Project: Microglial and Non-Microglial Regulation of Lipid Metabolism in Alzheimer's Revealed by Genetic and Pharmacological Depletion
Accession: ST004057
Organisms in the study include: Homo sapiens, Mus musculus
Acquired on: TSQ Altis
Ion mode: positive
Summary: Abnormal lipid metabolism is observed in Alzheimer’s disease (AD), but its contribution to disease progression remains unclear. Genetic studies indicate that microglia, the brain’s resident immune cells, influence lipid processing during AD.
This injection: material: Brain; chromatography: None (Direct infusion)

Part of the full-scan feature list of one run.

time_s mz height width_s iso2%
53 727.4 5.2e5 257 -
53 996.6 4.9e5 8 -
53 776.9 4.6e5 4 -
53 726.9 4.5e5 10 -
53 733.7 4.5e5 252 -
53 600.2 4.2e5 17 -
53 728.5 4.1e5 2 -
53 986.0 4.0e5 6 -
53 921.5 1.1e6 3 -
53 920.5 8.1e5 3 -
53 746.5 6.1e5 260 -
53 616.2 4.3e5 263 -
53 806.7 4.2e5 3 -
53 977.4 4.2e5 270 -
53 721.0 3.9e5 3 -
53 933.5 3.5e5 8 -
54 786.4 5.5e5 248 -
54 550.0 5.2e5 14 -
54 671.3 5.1e5 254 -
54 752.0 4.9e5 2 -
54 852.6 4.9e5 249 -
54 966.3 4.8e5 13 -
54 860.6 4.4e5 254 -
54 878.5 4.4e5 253 -
54 618.3 4.3e5 264 -
54 521.1 4.2e5 32 -
54 877.0 4.1e5 3 -
54 598.5 4.0e5 12 -
54 757.7 3.8e5 6 -
54 687.4 3.7e5 252 -
54 853.1 5.2e5 6 -
54 952.6 5.1e5 252 -
54 808.1 4.7e5 6 -
54 882.3 4.2e5 280 -
54 535.4 3.9e5 4 -
54 572.6 3.5e5 3 -
55 554.9 5.4e5 5 -
55 820.7 5.2e5 249 -
55 650.3 4.7e5 255 -
55 707.5 4.6e5 255 -
55 639.6 4.3e5 5 -
55 855.6 4.3e5 250 -
55 900.9 4.1e5 5 -
55 544.7 3.8e5 2 -
55 511.2 6.7e5 20 -
55 823.1 4.7e5 247 -
55 675.7 4.1e5 5 -
55 899.8 4.1e5 9 -
55 570.7 3.6e5 8 -
55 978.4 3.6e5 266 -
55 976.3 3.5e5 249 -
55 514.1 3.5e5 9 -
56 835.5 8.2e5 2 -
56 574.8 7.2e5 5 -
56 522.1 5.7e5 16 -
56 778.8 5.5e5 249 -
56 605.1 5.4e5 251 -
56 615.2 5.1e5 270 -
56 621.4 5.0e5 7 -
56 587.2 4.9e5 14 -
56 825.5 4.8e5 266 -
56 903.4 4.6e5 11 -
56 626.3 4.3e5 253 -
56 954.4 4.2e5 247 -
56 678.5 4.1e5 19 -
56 635.0 4.0e5 248 -
56 968.3 3.8e5 6 -
56 907.5 3.6e5 273 -
56 672.9 3.5e5 253 -
56 697.4 9.0e5 246 -
56 593.2 8.2e5 13 -
56 970.4 5.3e5 5 -
56 641.4 5.3e5 9 -
56 751.0 4.8e5 6 -
56 805.8 4.5e5 247 -
56 892.4 4.4e5 252 -
56 657.5 4.3e5 256 -
56 648.1 4.1e5 9 -
56 973.7 4.1e5 260 -
56 579.9 4.0e5 5 -
56 974.6 4.0e5 6 -
57 731.4 6.7e5 264 -
57 749.1 4.8e5 250 -
57 879.5 4.3e5 248 -
57 727.8 4.0e5 5 -
57 912.5 4.0e5 248 -
57 894.4 3.7e5 251 -
57 688.5 3.6e5 260 -
57 572.2 3.5e5 5 -
57 615.6 3.4e5 246 -
57 712.4 1.8e6 5 -
57 710.5 5.4e5 9 -
57 608.9 4.9e5 252 -
57 842.6 4.8e5 264 -
57 996.4 4.6e5 6 -
57 778.0 4.5e5 250 -
57 719.3 4.1e5 251 -
57 519.8 3.6e5 2 -
57 672.3 3.6e5 246 -
57 561.4 3.5e5 3 -
